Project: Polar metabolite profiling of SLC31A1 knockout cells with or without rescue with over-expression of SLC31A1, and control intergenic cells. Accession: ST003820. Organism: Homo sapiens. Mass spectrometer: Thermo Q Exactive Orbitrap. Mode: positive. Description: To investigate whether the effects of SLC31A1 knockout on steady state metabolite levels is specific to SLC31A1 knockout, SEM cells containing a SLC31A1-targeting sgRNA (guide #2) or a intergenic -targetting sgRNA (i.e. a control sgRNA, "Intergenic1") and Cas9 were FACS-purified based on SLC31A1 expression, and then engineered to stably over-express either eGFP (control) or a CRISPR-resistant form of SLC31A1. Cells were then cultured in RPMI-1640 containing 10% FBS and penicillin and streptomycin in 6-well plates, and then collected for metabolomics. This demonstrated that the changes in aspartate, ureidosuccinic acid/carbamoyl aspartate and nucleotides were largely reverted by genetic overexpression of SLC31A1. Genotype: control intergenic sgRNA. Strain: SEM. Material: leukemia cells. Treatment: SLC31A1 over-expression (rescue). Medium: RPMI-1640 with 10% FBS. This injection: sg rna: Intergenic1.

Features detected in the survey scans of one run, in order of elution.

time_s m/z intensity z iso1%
530 518.039 1.0e6 - -
530 270.148 1.0e6 - -
530 400.244 9.8e5 - -
530 126.103 9.7e5 - -
530 163.098 9.2e5 - -
530 196.064 8.9e5 - -
530 138.103 8.7e5 - -
530 258.140 8.6e5 - -
530 150.103 7.5e5 - -
530 220.082 6.5e5 - -
530 290.135 6.3e5 - -
530 172.072 5.6e5 - -
530 421.054 5.3e5 - -
530 445.163 5.2e5 - -
530 176.072 4.9e5 - -
530 213.094 3.8e5 - -
532 146.165 2.6e6 - -
532 439.065 2.3e6 - -
532 446.159 2.2e6 - -
532 397.155 2.1e6 - -
532 371.042 2.0e6 - -
532 164.091 2.0e6 - -
532 114.066 1.6e6 - -
532 288.056 1.3e6 - -
532 111.075 1.3e6 - -
532 389.180 1.1e6 - -
532 157.074 1.1e6 - -
532 258.149 1.0e6 - -
532 98.984 9.8e5 - -
532 377.050 9.2e5 - -
532 270.110 8.4e5 - -
532 458.123 6.9e5 - -
532 428.113 6.6e5 - -
532 399.033 5.8e5 - -
532 230.079 5.2e5 - -
532 71.073 5.0e5 - -
532 358.072 4.9e5 - -
532 170.118 4.0e5 - -
533 125.000 3.7e6 - -
533 536.118 1.9e6 - -
533 431.148 1.4e6 - -
533 261.605 1.4e6 - -
533 405.210 1.2e6 - -
533 414.065 1.2e6 - -
533 515.214 1.1e6 - -
533 173.092 9.3e5 - -
533 318.077 7.7e5 - -
533 145.134 6.7e5 - -
533 446.124 6.2e5 - -
533 214.180 5.8e5 - -
535 251.124 3.7e6 - -
535 133.074 1.9e6 - -
535 258.088 1.9e6 - -
535 258.217 1.6e6 - -
535 132.082 1.6e6 - -
535 135.096 1.6e6 - -
535 104.103 1.5e6 - -
535 132.081 1.4e6 - -
535 86.096 9.4e5 - -
535 237.171 8.8e5 - -
535 296.066 8.5e5 - -
535 132.087 8.1e5 - -
535 132.036 5.9e5 - -
535 612.171 5.5e5 - -
535 100.039 5.1e5 - -
535 104.078 4.5e5 - -
535 256.093 4.4e5 - -
537 105.104 8.0e5 - -
537 186.160 5.7e5 - -
537 100.112 5.4e5 - -
537 217.130 5.2e5 - -
537 403.208 3.9e5 - -
538 335.082 3.4e6 - -
538 104.112 5.4e5 - -
538 104.136 3.5e5 - -
538 357.064 3.5e5 - -
540 104.111 9.7e5 - -
540 131.082 8.7e5 - -
540 687.148 5.3e5 - -
540 665.166 4.8e5 - -
540 354.337 4.1e5 - -
540 231.098 3.1e5 - -
541 266.115 1.3e6 - -
541 133.074 5.8e5 - -
541 309.129 4.9e5 - -
541 210.087 4.6e5 - -
541 278.124 4.5e5 - -
541 333.070 3.9e5 - -
543 141.999 8.5e5 - -
543 329.146 5.4e5 - -
543 273.254 4.7e5 - -
543 116.064 4.5e5 - -
543 279.159 4.2e5 - -
543 224.077 3.2e5 - -
543 226.084 3.2e5 - -
545 155.045 2.2e6 - -
545 191.111 5.1e5 - -
545 193.097 4.4e5 - -
546 323.095 3.2e6 1 7
546 248.035 2.2e6 - -
546 345.077 6.9e5 - -
546 377.203 6.9e5 - -
546 502.138 5.2e5 - -
546 284.197 4.3e5 - -
546 431.385 3.7e5 - -
546 270.054 3.3e5 - -
546 185.056 3.1e5 - -
548 122.071 2.2e6 - -
548 188.103 9.4e5 - -
548 229.118 8.7e5 - -
548 144.048 7.1e5 - -
548 267.108 5.8e5 - -
548 108.056 5.4e5 - -
548 170.065 4.1e5 - -
549 339.108 1.6e6 - -
549 72.081 1.1e6 - -
549 228.111 8.9e5 - -
549 192.040 7.8e5 - -
549 135.076 3.4e5 - -
549 213.087 3.2e5 - -
551 143.082 3.9e5 - -
553 316.127 1.0e6 - -
553 191.040 5.1e5 - -
553 112.039 4.6e5 - -
553 304.162 4.1e5 - -
553 137.034 3.5e5 - -
553 199.181 3.2e5 - -
554 147.070 3.4e6 - -
554 130.044 2.6e6 - -
554 147.084 1.4e6 - -
554 147.028 1.2e6 - -
554 130.057 1.1e6 - -
554 130.058 6.0e5 - -
554 147.065 4.7e5 - -
554 151.048 4.7e5 - -
554 185.032 4.6e5 - -
554 470.261 4.6e5 - -
554 686.099 4.0e5 - -
554 153.066 3.6e5 - -
554 130.063 3.5e5 - -
556 147.070 3.8e6 - -
556 147.081 2.5e6 1 14
556 235.634 1.5e6 2 34
556 147.123 1.2e6 - -
556 147.067 1.0e6 - -
556 130.089 9.7e5 - -
556 115.123 8.0e5 - -
556 272.172 7.9e5 - -
556 110.027 7.6e5 - -
556 147.095 7.4e5 - -
556 152.047 5.9e5 - -
556 129.139 5.3e5 - -
556 147.056 5.1e5 - -
556 170.165 5.0e5 - -
556 542.069 5.0e5 - -
556 147.060 4.9e5 - -
556 768.092 4.4e5 - -
556 358.165 4.1e5 - -
556 139.087 3.9e5 - -
556 178.123 3.3e5 - -
556 690.115 3.3e5 - -
556 130.065 3.2e5 - -
557 131.047 1.3e6 - -
557 332.562 1.3e6 - -
557 73.790 5.6e5 - -
557 73.789 4.2e5 - -
557 128.107 3.7e5 - -
557 428.037 3.2e5 - -
559 130.045 2.6e6 - -
559 130.010 9.1e5 - -
559 190.119 6.0e5 - -
559 522.121 3.9e5 - -
561 147.030 1.0e6 - -
561 147.125 8.3e5 - -
561 158.165 7.0e5 - -
561 251.037 7.0e5 - -
561 148.004 5.4e5 - -
561 154.061 4.9e5 - -
561 225.054 4.2e5 - -
561 144.077 3.6e5 - -
561 108.011 3.4e5 - -
562 167.049 1.3e6 - -
562 398.034 7.9e5 - -
562 130.090 6.9e5 - -
562 523.049 6.9e5 - -
562 773.078 6.5e5 - -
562 420.016 4.2e5 - -
562 243.098 3.8e5 - -
564 199.071 1.7e6 - -
564 508.106 6.4e5 - -
564 143.049 4.3e5 - -
564 168.077 3.9e5 - -
565 87.044 1.2e6 - -
565 157.061 7.3e5 - -
565 230.186 6.6e5 - -
565 74.024 5.1e5 - -
565 176.103 5.0e5 - -
565 389.178 4.9e5 - -
565 133.066 4.0e5 - -
565 205.118 3.7e5 - -
565 143.154 3.2e5 - -
567 116.034 3.8e6 - -
567 146.165 2.9e6 - -
567 473.120 1.2e6 1 17
567 88.039 6.5e5 - -
567 134.058 4.5e5 - -
569 227.148 8.8e5 - -
569 169.986 8.2e5 - -
569 249.108 7.0e5 - -
569 356.072 4.3e5 - -
569 294.054 4.1e5 - -
569 133.067 4.1e5 - -
569 246.134 4.0e5 - -
569 218.110 3.9e5 - -
570 371.043 8.7e5 - -
570 219.134 5.5e5 - -
570 233.077 5.2e5 - -
572 263.088 1.4e6 - -
572 177.025 6.6e5 - -
573 190.071 2.7e6 1 9
573 106.050 2.1e6 - -
573 73.076 1.7e6 - -
573 212.053 1.1e6 - -
573 158.154 1.0e6 - -
573 137.082 1.0e6 - -
573 172.061 5.8e5 - -
573 136.087 5.5e5 - -
573 128.071 5.5e5 - -
573 309.065 5.1e5 - -
573 102.066 4.9e5 - -
573 151.097 4.6e5 - -
573 142.098 4.3e5 - -
573 193.109 4.1e5 - -
573 179.093 4.0e5 - -
573 155.093 3.8e5 - -
573 167.093 3.7e5 - -
573 116.082 3.3e5 - -
573 115.087 3.2e5 - -
573 141.077 3.1e5 - -
573 123.067 3.1e5 - -
575 101.060 1.2e6 - -
575 100.076 1.0e6 - -
575 227.114 8.3e5 - -
575 377.050 4.4e5 - -
575 361.172 4.0e5 - -
577 90.091 1.8e6 - -
578 189.087 1.3e6 - -
578 142.061 7.6e5 - -
578 229.082 6.1e5 - -
578 118.065 4.0e5 - -
578 333.177 3.9e5 - -
578 267.098 3.9e5 - -
578 185.056 3.5e5 - -
578 92.071 3.4e5 - -
580 298.097 1.5e6 - -
580 252.108 1.1e6 - -
580 244.166 7.1e5 - -
580 363.188 6.8e5 - -
580 168.138 5.0e5 - -
580 391.194 5.0e5 - -
580 175.071 4.5e5 - -
580 403.194 3.5e5 - -
580 265.177 3.1e5 - -
581 250.093 1.3e6 - -
581 234.077 6.3e5 - -
583 76.039 3.4e6 - -
583 340.028 1.7e6 - -
583 264.047 1.4e6 - -
583 198.053 8.5e5 - -
583 238.045 8.4e5 - -
583 199.144 6.8e5 - -
583 425.045 5.9e5 - -
583 320.037 5.3e5 - -
583 202.217 4.2e5 - -
583 274.103 4.1e5 - -
585 538.135 1.1e6 - -
585 148.053 1.1e6 - -
585 110.057 9.5e5 - -
585 421.111 8.9e5 - -
585 516.153 7.8e5 - -
585 230.150 7.8e5 - -
585 246.156 4.5e5 - -
586 399.130 2.8e6 - -
586 582.211 2.0e6 - -
588 184.094 2.2e6 - -
588 86.096 1.9e6 - -
588 161.128 1.5e6 - -
589 184.087 3.6e6 - -
589 156.042 2.7e6 - -
589 222.029 2.7e6 - -
589 184.057 2.5e6 - -
589 148.067 2.3e6 - -
589 148.054 2.1e6 - -
589 184.092 2.0e6 - -
589 131.034 1.2e6 - -
589 537.042 7.3e5 - -
589 130.055 4.8e5 - -
591 367.120 2.2e6 - -
591 149.057 1.6e6 - -
591 183.801 7.4e5 - -
591 71.073 7.4e5 - -
591 91.736 5.7e5 - -
591 366.953 5.3e5 - -
593 98.984 3.4e6 - -
593 154.074 3.3e6 - -
593 367.164 2.7e6 - -
593 367.159 1.8e6 - -
593 148.065 1.8e6 - -
593 166.026 1.2e6 - -
593 288.047 7.1e5 - -
593 148.109 5.9e5 - -
593 80.973 4.9e5 - -
593 80.049 3.7e5 - -
594 366.025 1.3e6 - -
594 140.011 1.1e6 - -
594 264.055 7.7e5 - -
594 91.784 6.5e5 - -
594 399.075 5.1e5 - -
596 263.050 1.7e6 - -
596 242.126 1.4e6 - -
596 118.050 5.3e5 - -
599 220.082 3.4e6 - -
599 176.103 2.3e6 - -
599 72.081 7.7e5 - -
601 710.118 2.3e6 - -
601 159.076 1.6e6 - -
601 691.138 5.5e5 - -
602 355.068 5.5e5 - -
602 115.095 5.3e5 - -
602 194.085 5.0e5 - -
602 234.077 4.8e5 - -
602 102.091 4.6e5 - -
602 231.134 3.7e5 - -
602 100.076 3.3e5 - -
604 120.102 1.8e6 - -
604 162.076 1.5e6 - -
604 543.027 5.5e5 - -
604 405.199 3.3e5 - -
604 118.065 3.2e5 - -
605 134.045 2.7e6 1 6
605 139.055 1.2e6 - -
605 306.076 1.0e6 - -
605 229.199 3.5e5 - -
607 284.070 3.4e6 - -
607 173.021 2.6e6 - -
607 126.103 2.4e6 - -
607 87.092 2.4e6 - -
607 153.113 1.3e6 - -
607 190.071 1.2e6 - -
607 208.082 8.4e5 - -
607 475.095 6.7e5 - -
607 119.082 4.9e5 - -
607 88.039 4.2e5 - -
609 216.098 6.7e5 - -
609 195.003 4.8e5 - -
609 146.154 3.4e5 - -
610 321.054 9.8e5 - -
610 277.151 6.4e5 - -
610 175.071 3.7e5 - -
610 226.180 3.2e5 - -
610 448.048 3.2e5 - -
612 450.019 1.4e6 1 11
612 489.115 9.5e5 1 19
612 216.985 3.1e5 - -
613 137.082 3.6e6 - -
613 250.092 3.4e6 1 11
613 156.077 3.0e6 1 8
613 122.071 2.7e6 - -
613 125.082 2.2e6 - -
613 97.076 1.9e6 - -
613 152.082 1.8e6 - -
613 151.098 1.8e6 - -
613 136.087 1.7e6 - -
613 179.093 1.7e6 - -
613 155.093 1.6e6 - -
613 170.092 1.5e6 - -
613 102.066 1.4e6 - -
613 165.088 1.3e6 - -
613 166.097 1.3e6 - -
613 167.093 1.3e6 - -
613 149.082 1.2e6 - -
613 193.109 1.2e6 - -
613 141.077 1.2e6 - -
613 163.098 1.2e6 - -
613 111.055 1.2e6 - -
613 190.108 1.1e6 - -
613 255.043 1.1e6 - -
613 309.065 1.1e6 - -
613 181.109 9.4e5 - -
613 123.067 9.3e5 - -
613 191.093 9.0e5 - -
613 139.098 9.0e5 - -
613 197.103 8.7e5 - -
613 194.104 8.4e5 - -
613 145.097 8.3e5 - -
613 165.077 8.2e5 - -
613 153.077 8.0e5 - -
613 209.103 7.9e5 - -
613 175.098 7.7e5 - -
613 207.124 7.6e5 - -
